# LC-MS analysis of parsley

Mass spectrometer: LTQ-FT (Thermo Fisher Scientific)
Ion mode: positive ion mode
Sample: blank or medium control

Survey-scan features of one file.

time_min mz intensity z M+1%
18.22 649.9809 7.4e3 - -
18.22 613.8680 5.6e3 - -
18.22 552.4831 4.9e3 - -
18.26 581.5706 6.8e3 - -
18.30 324.2067 1.0e4 1 21
18.30 287.2214 6.6e3 - -
18.34 581.5808 1.0e4 - -
18.34 650.0004 8.7e3 - -
18.34 480.4381 7.1e3 - -
18.34 736.6604 5.3e3 - -
18.34 690.6207 5.2e3 - -
18.34 552.5020 4.8e3 - -
18.45 249.2057 7.0e3 - -
18.45 649.9901 6.3e3 - -
18.45 526.1870 6.3e3 - -
18.45 279.1588 5.4e3 - -
18.64 279.1587 5.2e3 - -
18.64 1381.2371 5.0e3 - -
18.67 613.8893 6.3e3 - -
18.67 392.2871 5.8e3 - -
18.67 1381.1989 5.3e3 - -
18.75 581.5970 9.0e3 - -
18.75 650.0151 8.0e3 - -
18.75 480.4538 6.3e3 - -
18.79 324.2067 1.1e4 1 25
18.82 526.2049 8.2e3 - -
18.86 526.2121 6.9e3 - -
18.86 172.1695 5.6e3 - -
18.86 690.6417 5.0e3 - -
18.94 581.6157 8.7e3 - -
18.94 650.0410 7.6e3 - -
18.94 526.2260 7.5e3 - -
18.94 613.9275 5.8e3 - -
18.97 581.5894 9.4e3 - -
18.97 480.4431 6.5e3 - -
18.97 552.5117 5.0e3 - -
19.01 526.1919 8.9e3 - -
19.01 650.0047 8.3e3 - -
19.01 480.4370 6.5e3 - -
19.01 613.8908 5.4e3 - -
19.01 442.0071 4.9e3 - -
19.09 287.2214 6.3e3 - -
19.12 526.2106 7.9e3 - -
19.12 249.2059 7.2e3 - -
19.12 581.6174 5.3e3 - -
19.12 1381.2523 5.2e3 - -
19.12 690.6496 4.9e3 - -
19.16 650.0276 7.8e3 - -
19.16 526.2191 7.2e3 - -
19.23 650.0061 7.3e3 - -
19.23 172.1689 7.2e3 - -
19.38 581.5965 9.9e3 - -
19.38 526.2043 8.6e3 - -
19.38 613.9064 6.6e3 - -
19.38 736.6857 5.9e3 - -
19.57 649.9924 8.4e3 - -
19.57 613.8830 6.6e3 - -
19.57 736.6553 5.9e3 - -
19.57 690.6155 5.4e3 - -
19.57 849.9815 4.6e3 - -
19.61 266.2323 6.0e3 - -
19.64 249.2058 7.5e3 - -
19.64 526.1791 6.9e3 - -
19.64 480.4288 5.4e3 - -
19.64 581.5642 5.3e3 - -
19.68 526.1697 9.1e3 - -
19.68 480.4179 6.2e3 - -
19.68 552.4772 4.9e3 - -
19.79 526.1971 9.6e3 - -
19.79 650.0048 9.3e3 - -
19.79 480.4422 6.7e3 - -
19.79 690.6289 6.3e3 - -
19.79 736.6684 6.3e3 - -
19.79 552.5055 5.9e3 - -
19.79 849.9968 4.7e3 - -
19.79 442.0074 4.7e3 - -
19.87 172.1692 6.8e3 1 16
19.90 526.2164 9.9e3 - -
19.90 581.6054 9.8e3 - -
19.90 613.9159 6.7e3 - -
19.90 736.6960 6.0e3 - -
19.94 249.2059 7.9e3 - -
19.94 392.2871 5.2e3 - -
19.98 650.0338 9.0e3 - -
19.98 480.4669 6.4e3 - -
19.98 690.6651 5.3e3 - -
19.98 1105.0340 4.9e3 - -
20.01 279.1588 4.9e3 - -
20.05 249.2057 6.7e3 - -
20.05 736.6670 6.6e3 - -
20.12 324.2067 1.1e4 - -
20.12 526.2023 1.1e4 - -
20.12 480.4466 8.5e3 - -
20.12 1381.2366 5.5e3 - -
20.16 650.0060 9.9e3 - -
20.16 613.8925 8.5e3 - -
20.16 552.5041 6.2e3 - -
20.16 266.2322 5.2e3 - -
20.20 526.2381 5.6e3 - -
20.20 581.6297 5.4e3 - -
20.20 650.0500 5.1e3 - -
20.24 581.5960 9.4e3 - -
20.24 613.9034 6.9e3 - -
20.24 480.4517 5.9e3 - -
20.24 690.6406 5.8e3 - -
20.24 736.6820 5.8e3 - -
20.27 535.3477 8.4e3 - -
20.31 287.2214 6.4e3 1 18
20.35 526.2211 1.1e4 - -
20.35 650.0366 9.8e3 - -
20.35 480.4655 7.5e3 - -
20.35 613.9239 7.5e3 - -
20.35 690.6561 5.8e3 - -
20.35 172.1692 5.5e3 - -
20.35 442.0300 5.0e3 - -
20.38 526.1756 9.5e3 - -
20.46 581.6043 8.5e3 - -
20.46 526.2126 8.0e3 - -
20.46 552.5215 4.9e3 - -
20.49 581.6163 8.9e3 - -
20.49 526.2258 7.7e3 - -
20.53 650.0244 7.4e3 - -
20.53 266.2324 6.9e3 - -
20.57 279.1587 5.0e3 - -
20.64 581.5669 7.8e3 - -
20.64 526.1819 7.4e3 - -
20.64 649.9896 7.0e3 - -
20.64 613.8792 5.5e3 - -
20.64 480.4281 5.0e3 - -
20.68 249.2058 7.1e3 - -
20.79 581.5948 8.5e3 - -
20.79 392.2870 4.8e3 - -
20.83 266.2323 5.4e3 - -
21.02 249.2058 7.4e3 - -
21.05 287.2214 7.3e3 1 17
21.09 526.2029 7.2e3 - -
21.09 736.6835 6.0e3 - -
21.09 480.4457 5.7e3 - -
21.13 172.1693 5.9e3 - -
21.17 650.0228 8.1e3 - -
21.21 581.5994 9.9e3 - -
21.21 613.9095 6.6e3 - -
21.21 690.6484 5.3e3 - -
21.21 552.5202 4.9e3 - -
21.28 581.6163 9.3e3 - -
21.28 526.2254 8.4e3 - -
21.28 650.0374 8.3e3 - -
21.28 613.9251 6.2e3 - -
21.28 480.4666 6.2e3 - -
21.28 172.1692 5.4e3 - -
21.35 266.2324 7.2e3 - -
21.39 650.0074 6.3e3 - -
21.43 581.5897 8.0e3 - -
21.43 526.1989 6.2e3 - -
21.47 279.1587 5.3e3 - -
21.50 526.2049 8.5e3 - -
21.50 650.0148 7.8e3 - -
21.50 480.4506 5.9e3 - -
21.50 736.6809 5.7e3 - -
21.50 690.6384 5.4e3 - -
21.50 552.5153 5.0e3 - -
21.58 249.2058 7.8e3 - -
21.58 480.4586 5.7e3 - -
21.62 690.6604 5.3e3 - -
21.62 1381.2756 4.9e3 - -
21.73 581.6134 8.2e3 - -
21.73 249.2056 6.5e3 1 17
21.73 736.7041 5.4e3 - -
21.77 1381.2408 5.2e3 - -
21.88 526.2075 6.6e3 - -
21.92 581.5905 8.6e3 - -
21.92 650.0115 6.1e3 - -
21.95 526.2009 8.1e3 - -
21.95 287.2214 6.8e3 - -
21.99 172.1692 5.1e3 - -
21.99 736.6522 4.9e3 - -
22.03 581.5803 8.5e3 - -
22.03 526.1948 8.1e3 - -
22.03 649.9987 7.7e3 - -
22.03 480.4355 5.6e3 - -
22.03 690.6213 5.3e3 - -
22.07 526.1883 8.3e3 - -
22.07 613.8894 6.4e3 - -
22.07 736.6629 6.0e3 - -
22.10 249.2057 7.0e3 - -
22.14 480.4441 6.0e3 - -
22.14 552.5086 4.7e3 - -
22.18 581.5722 8.7e3 - -
22.18 649.9906 7.6e3 - -
22.18 613.8822 5.6e3 - -
22.25 736.6797 5.6e3 - -
22.25 690.6375 5.1e3 - -
22.29 480.4396 5.9e3 - -
22.29 613.8940 5.0e3 - -
22.33 526.2036 7.4e3 - -
22.40 480.4480 5.5e3 - -
22.44 581.5989 8.2e3 - -
22.44 526.2101 6.5e3 - -
22.48 172.1692 5.6e3 - -
22.59 581.6205 7.8e3 - -
22.59 526.2290 6.6e3 - -
22.59 613.9323 5.4e3 - -
22.59 480.4708 5.2e3 - -
22.63 249.2058 7.1e3 1 17
22.71 581.5831 6.6e3 - -
22.71 650.0016 5.7e3 - -
22.71 613.9042 5.1e3 - -
22.74 232.9800 5.0e3 - -
22.82 581.6056 8.7e3 - -
22.82 526.2157 8.1e3 - -
22.82 480.4582 5.9e3 - -
22.82 736.6972 5.3e3 - -
22.85 650.0297 7.9e3 - -
22.85 613.9160 5.9e3 - -
22.85 279.1587 5.4e3 - -
22.85 552.5280 4.8e3 - -
22.89 266.2324 6.4e3 - -
22.93 690.6464 5.4e3 - -
22.97 324.2067 9.6e3 - -
23.00 581.6208 7.4e3 - -
23.00 650.0461 7.0e3 - -
23.00 613.9328 5.3e3 - -
23.00 480.4698 5.1e3 - -
23.04 581.6118 9.1e3 - -
23.04 650.0348 8.1e3 - -
23.04 526.2222 7.9e3 - -
23.04 249.2058 7.3e3 1 21
23.04 480.4629 6.2e3 - -
23.04 613.9221 5.8e3 - -
23.04 690.6620 5.1e3 - -
23.04 736.7063 4.9e3 - -
23.04 552.5313 4.8e3 - -
23.04 172.1693 4.7e3 - -
23.12 581.6287 6.4e3 - -
23.12 287.2213 6.1e3 - -
23.12 480.4780 5.4e3 - -
23.35 249.2058 7.3e3 - -
23.35 526.2264 6.6e3 - -
23.42 581.5959 7.0e3 - -
23.42 287.2213 6.0e3 1 21
23.46 172.1691 4.9e3 - -
23.49 613.9038 5.6e3 - -
23.53 581.5892 8.3e3 - -
23.53 526.2016 7.9e3 - -
23.53 736.6758 5.3e3 - -
23.64 650.0231 7.4e3 - -
23.64 736.6908 4.8e3 - -
23.72 581.6013 8.0e3 - -
23.72 613.9115 5.6e3 - -
23.72 690.6466 4.8e3 - -
23.76 690.6343 4.8e3 - -
23.92 287.2214 6.5e3 - -
23.92 526.1665 5.5e3 - -
23.92 581.5540 5.2e3 - -
23.96 581.5749 8.8e3 - -
23.96 526.1915 8.5e3 - -
23.96 613.8841 6.0e3 - -
24.03 392.2871 5.6e3 - -
24.10 526.2091 7.4e3 - -
24.10 650.0152 5.9e3 - -
24.10 279.1587 5.2e3 - -
24.14 480.4289 5.1e3 - -
24.37 279.1587 5.1e3 - -
24.40 249.2058 7.6e3 - -
24.40 581.6017 5.9e3 - -
24.44 480.4363 5.4e3 - -
24.48 526.1861 7.2e3 - -
24.48 736.6601 5.5e3 - -
24.48 480.4320 5.0e3 - -
24.52 526.1921 7.7e3 - -
24.52 613.8886 6.0e3 - -
24.63 581.5576 6.5e3 - -
24.63 649.9672 5.4e3 - -
24.67 649.9947 6.9e3 - -
24.70 232.9800 8.5e3 - -
24.70 581.5801 8.2e3 - -
24.70 274.0062 7.1e3 - -
24.70 690.6212 5.2e3 - -
24.74 266.2324 6.6e3 1 17
24.74 581.5972 5.7e3 - -
24.78 613.8736 5.3e3 - -
24.82 526.1967 7.5e3 - -
24.82 650.0052 7.1e3 - -
24.82 480.4417 5.2e3 - -
24.82 552.5079 4.6e3 - -
24.85 736.6641 4.8e3 - -
24.96 581.5880 9.2e3 - -
24.96 526.2018 8.4e3 - -
24.96 480.4462 6.2e3 - -
24.96 613.9013 6.1e3 - -
25.00 249.2059 7.2e3 - -
25.00 480.4266 5.7e3 - -
25.19 649.9820 6.9e3 - -
25.23 581.5655 7.8e3 - -
25.23 613.8733 5.3e3 - -
25.27 526.1963 6.9e3 - -
25.27 690.6316 5.1e3 - -
25.34 581.6164 6.2e3 - -
25.34 526.2247 5.7e3 - -
25.34 274.0064 4.8e3 - -
25.38 581.6084 7.1e3 - -
25.45 526.2105 7.0e3 - -
25.45 581.5946 6.5e3 - -
25.49 249.2058 6.7e3 1 25
25.49 581.5787 5.5e3 - -
25.57 526.2195 6.3e3 - -
25.57 274.0064 5.9e3 - -
25.60 650.0177 6.5e3 - -
25.64 526.1992 6.6e3 - -
25.68 287.2214 5.5e3 - -
25.75 613.8913 5.2e3 - -
25.79 249.2059 7.4e3 - -
25.83 480.4334 5.7e3 - -
25.83 232.9800 5.1e3 - -
25.87 581.5669 7.0e3 - -
25.87 613.8724 5.1e3 - -
25.90 581.5808 7.6e3 - -
25.90 649.9996 6.5e3 - -
25.94 526.1919 7.2e3 - -
25.94 287.2214 6.1e3 1 23
25.94 613.8819 5.5e3 - -
25.94 1381.1809 5.4e3 - -
25.94 736.6564 4.8e3 - -
25.98 526.1971 5.2e3 - -
26.05 649.9842 6.1e3 - -
26.05 526.1831 5.3e3 - -
26.05 736.6430 5.1e3 - -
26.09 526.1768 5.2e3 - -
26.17 392.2872 5.7e3 - -
26.20 324.2067 1.1e4 - -
26.20 581.5934 7.6e3 - -
26.20 526.2048 6.7e3 - -
26.24 650.0284 4.9e3 - -
26.28 581.6044 6.3e3 - -
26.32 581.5721 5.9e3 - -
26.39 581.6266 6.3e3 - -
26.39 650.0528 5.7e3 - -
26.43 581.6133 8.7e3 - -
26.43 613.9266 6.1e3 - -
26.43 480.4661 6.0e3 - -
26.47 650.0111 6.4e3 - -
26.54 613.9008 5.9e3 - -
26.58 613.9196 5.1e3 - -
26.62 392.2871 5.5e3 - -
26.65 581.5724 7.8e3 - -
26.65 526.1870 7.5e3 - -
26.69 249.2057 7.3e3 - -
26.73 581.5960 9.2e3 - -
26.73 526.2068 8.6e3 - -
26.73 650.0150 7.1e3 - -
26.73 480.4500 6.3e3 - -
26.73 613.9108 5.8e3 - -
26.73 1381.2350 5.1e3 - -
26.73 552.5210 4.7e3 - -
26.84 287.2214 6.5e3 - -
26.88 581.5728 4.8e3 - -
26.92 526.1951 7.1e3 - -
26.92 650.0030 6.7e3 - -
26.92 613.8921 5.5e3 - -
26.95 480.4355 4.8e3 - -
26.99 249.2059 7.3e3 - -
27.03 736.6818 5.1e3 - -
27.11 581.5763 7.7e3 - -
27.11 526.1895 7.1e3 - -
27.11 649.9942 7.0e3 - -
27.11 613.8828 5.3e3 - -
27.11 1381.2012 4.7e3 - -
27.15 690.6406 4.9e3 - -
27.30 581.6015 6.3e3 - -
27.30 526.2115 5.2e3 - -
27.34 249.2057 7.1e3 - -
27.34 287.2214 6.3e3 - -
27.45 581.6082 6.3e3 - -
27.45 526.2164 6.2e3 - -
27.45 690.6511 4.7e3 - -
27.52 304.2479 6.1e3 - -
27.60 526.1750 4.9e3 - -
27.67 650.0013 7.2e3 - -
27.67 480.4387 5.9e3 - -
27.67 690.6197 5.1e3 - -
27.75 581.6087 7.1e3 - -
27.79 650.0217 7.6e3 - -
27.79 736.6949 5.0e3 - -
27.79 1381.2549 4.8e3 - -
27.83 249.2058 7.8e3 - -
27.86 287.2214 6.1e3 - -
27.94 480.4443 4.7e3 - -
27.98 1381.2067 4.8e3 - -
28.05 649.9905 7.1e3 - -
28.05 480.4345 4.8e3 - -
28.09 581.5932 6.6e3 - -
28.09 526.2047 6.0e3 - -
28.09 392.2871 5.7e3 - -
28.09 480.4501 4.7e3 - -
28.20 613.8786 6.0e3 - -
28.20 736.6516 5.3e3 - -
28.24 526.1848 7.3e3 - -
28.28 581.5729 7.7e3 - -
28.28 480.4309 4.7e3 - -
28.32 287.2214 5.3e3 - -
